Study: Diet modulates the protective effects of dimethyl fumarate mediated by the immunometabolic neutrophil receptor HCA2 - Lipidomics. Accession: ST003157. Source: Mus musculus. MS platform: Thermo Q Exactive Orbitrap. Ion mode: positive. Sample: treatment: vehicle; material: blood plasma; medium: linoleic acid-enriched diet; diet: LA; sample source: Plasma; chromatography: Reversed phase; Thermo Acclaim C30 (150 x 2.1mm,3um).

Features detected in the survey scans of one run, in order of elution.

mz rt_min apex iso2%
884.554 3.01 9.7e6 -
957.931 3.01 9.2e6 -
943.254 3.01 7.4e6 -
825.852 3.01 7.2e6 -
629.741 3.01 6.8e6 -
930.593 3.01 4.9e6 -
615.401 3.01 4.7e6 -
915.918 3.01 4.7e6 -
987.614 3.01 4.3e6 -
700.943 3.01 4.2e6 -
745.219 3.01 4.2e6 -
426.354 3.01 4.1e6 -
712.451 3.01 3.9e6 -
689.936 3.01 3.4e6 -
850.532 3.01 3.3e6 -
723.960 3.01 3.2e6 -
782.497 3.01 3.2e6 -
834.854 3.01 2.9e6 -
585.716 3.01 2.7e6 -
847.544 3.05 1.0e7 -
840.528 3.05 9.9e6 -
600.391 3.05 3.0e6 -
855.203 3.10 1.1e7 -
825.531 3.10 8.9e6 -
803.519 3.10 7.6e6 -
781.506 3.10 3.8e6 -
313.271 3.10 2.2e6 -
811.177 3.15 6.5e6 -
1535.997 3.15 5.7e6 -
796.501 3.15 5.0e6 -
849.863 3.15 4.7e6 -
812.518 3.15 4.4e6 -
1067.691 3.19 1.5e7 55
572.368 3.19 8.6e6 -
811.846 3.19 7.4e6 -
826.856 3.19 4.7e6 -
781.826 3.19 4.1e6 -
767.821 3.19 3.1e6 -
454.290 3.23 1.0e7 -
1561.005 3.23 4.8e6 -
752.477 3.23 2.2e6 -
528.389 3.27 9.8e6 -
1587.025 3.27 9.8e6 -
762.491 3.27 6.9e6 -
777.168 3.27 3.8e6 -
923.595 3.27 3.7e6 -
747.816 3.31 6.3e6 -
1026.161 3.31 3.7e6 -
733.140 3.36 1.2e7 -
651.427 3.36 6.0e6 -
1072.723 3.36 4.7e6 -
763.160 3.36 4.7e6 -
914.547 3.36 3.6e6 -
485.260 3.39 1.2e7 -
480.305 3.39 7.7e6 -
762.826 3.39 7.4e6 -
1069.184 3.39 7.0e6 -
1046.667 3.39 6.3e6 -
636.417 3.39 6.3e6 -
540.361 3.39 5.0e6 -
839.995 3.39 5.0e6 -
560.307 3.39 4.4e6 -
862.008 3.39 4.2e6 -
1091.196 3.39 3.6e6 -
636.752 3.39 3.5e6 -
884.022 3.39 2.7e6 -
551.377 3.39 2.6e6 -
592.391 3.39 1.7e6 -
1002.643 3.44 1.2e7 -
1024.656 3.44 1.1e7 -
848.508 3.44 9.3e6 -
870.521 3.44 8.7e6 -
826.495 3.44 8.3e6 -
835.544 3.44 7.9e6 -
857.556 3.44 7.3e6 -
892.534 3.44 6.1e6 -
879.570 3.44 5.3e6 -
906.077 3.44 5.2e6 -
928.090 3.44 4.9e6 -
901.583 3.44 4.4e6 -
607.400 3.44 3.5e6 -
1092.696 3.44 3.4e6 -
950.104 3.44 2.4e6 -
621.742 3.44 2.2e6 -
610.063 3.44 1.5e6 -
640.082 3.44 1.4e6 -
570.349 3.48 8.7e6 -
804.482 3.48 8.1e6 -
817.981 3.48 5.7e6 -
884.064 3.48 5.6e6 -
813.531 3.48 5.6e6 -
828.599 3.48 1.9e6 -
784.572 3.48 1.6e6 -
840.038 3.54 8.1e6 -
862.052 3.54 7.5e6 -
795.968 3.54 6.6e6 -
782.469 3.54 6.6e6 -
773.955 3.54 6.4e6 -
791.518 3.54 4.2e6 -
760.456 3.54 3.4e6 -
751.943 3.54 2.6e6 -
841.541 3.54 2.1e6 -
729.930 3.54 1.8e6 -
566.376 3.54 1.4e6 -
445.266 3.54 1.4e6 -
482.357 3.58 1.7e7 -
586.387 3.58 1.4e7 -
818.025 3.58 1.1e7 -
571.712 3.58 8.5e6 -
1238.722 3.58 2.8e6 -
769.505 3.58 2.5e6 -
747.491 3.58 1.9e6 -
595.389 3.58 1.7e6 -
796.012 3.63 1.1e7 -
532.334 3.63 6.4e6 -
557.037 3.63 3.7e6 -
1282.747 3.63 2.5e6 -
473.260 3.63 2.0e6 -
868.549 3.63 1.5e6 -
774.000 3.68 9.4e6 -
751.987 3.68 4.9e6 -
309.276 3.68 4.4e6 -
1150.672 3.68 3.9e6 -
729.974 3.68 2.8e6 -
1194.697 3.68 2.5e6 -
738.487 3.72 1.7e7 -
508.373 3.72 1.3e7 -
716.475 3.72 1.1e7 -
616.172 3.72 5.8e6 -
694.461 3.72 5.1e6 -
530.355 3.72 2.5e6 -
1106.646 3.72 2.4e6 -
558.349 3.72 2.0e6 -
1062.619 3.72 1.3e6 -
536.368 3.76 9.7e6 -
672.449 3.76 2.4e6 -
1067.697 3.81 2.2e6 -
574.384 3.85 5.5e6 -
428.371 3.85 2.7e6 -
596.365 3.85 1.2e6 -
562.324 3.89 1.2e7 -
650.436 3.89 6.9e6 -
341.303 3.89 3.0e6 -
672.418 3.89 1.4e6 -
808.531 3.92 3.3e6 -
1331.392 3.98 1.7e7 -
1070.212 3.98 1.4e7 -
1571.088 3.98 1.3e7 -
1593.574 3.98 1.3e7 -
2117.429 3.98 6.1e6 -
525.412 3.98 5.9e6 -
1086.686 3.98 5.6e6 -
1045.713 3.98 3.3e6 -
1366.387 3.98 2.3e6 -
1085.682 4.02 4.9e6 -
524.336 4.06 8.1e6 -
849.560 4.06 5.2e6 -
482.321 4.08 1.6e7 -
1005.683 4.08 4.3e6 -
1095.726 4.12 7.9e6 -
1137.699 4.12 4.2e6 -
805.534 4.12 3.0e6 -
1028.667 4.12 2.3e6 -
572.365 4.15 8.6e6 -
488.279 4.15 7.9e6 -
563.327 4.15 2.5e6 -
616.390 4.17 7.4e6 11
614.337 4.17 2.6e6 -
827.548 4.17 2.0e6 -
526.285 4.17 1.3e6 -
913.331 4.17 1.1e6 -
523.356 4.17 1.1e6 -
761.507 4.17 7.7e5 -
576.399 4.20 1.5e6 -
714.816 4.20 3.9e5 -
542.318 4.20 3.5e5 -
408.305 4.22 2.3e6 -
771.641 4.22 1.4e6 -
794.626 4.22 1.2e6 -
424.279 4.22 1.0e6 -
362.300 4.22 9.5e5 -
406.290 4.22 8.5e5 -
266.171 4.22 6.7e5 -
431.381 4.22 5.8e5 -
652.495 4.22 3.5e5 -
628.191 4.25 3.9e6 38
1019.183 4.25 4.1e5 -
997.171 4.25 4.1e5 -
250.176 4.25 3.9e5 -
585.267 4.27 2.8e6 -
508.374 4.27 9.2e5 -
299.137 4.27 7.4e5 -
974.658 4.27 5.3e5 -
914.591 4.27 4.9e5 -
371.098 4.27 4.8e5 -
480.378 4.27 3.8e5 -
651.212 4.27 3.5e5 -
355.067 4.27 3.2e5 -
607.249 4.30 6.3e5 -
629.229 4.30 5.7e5 -
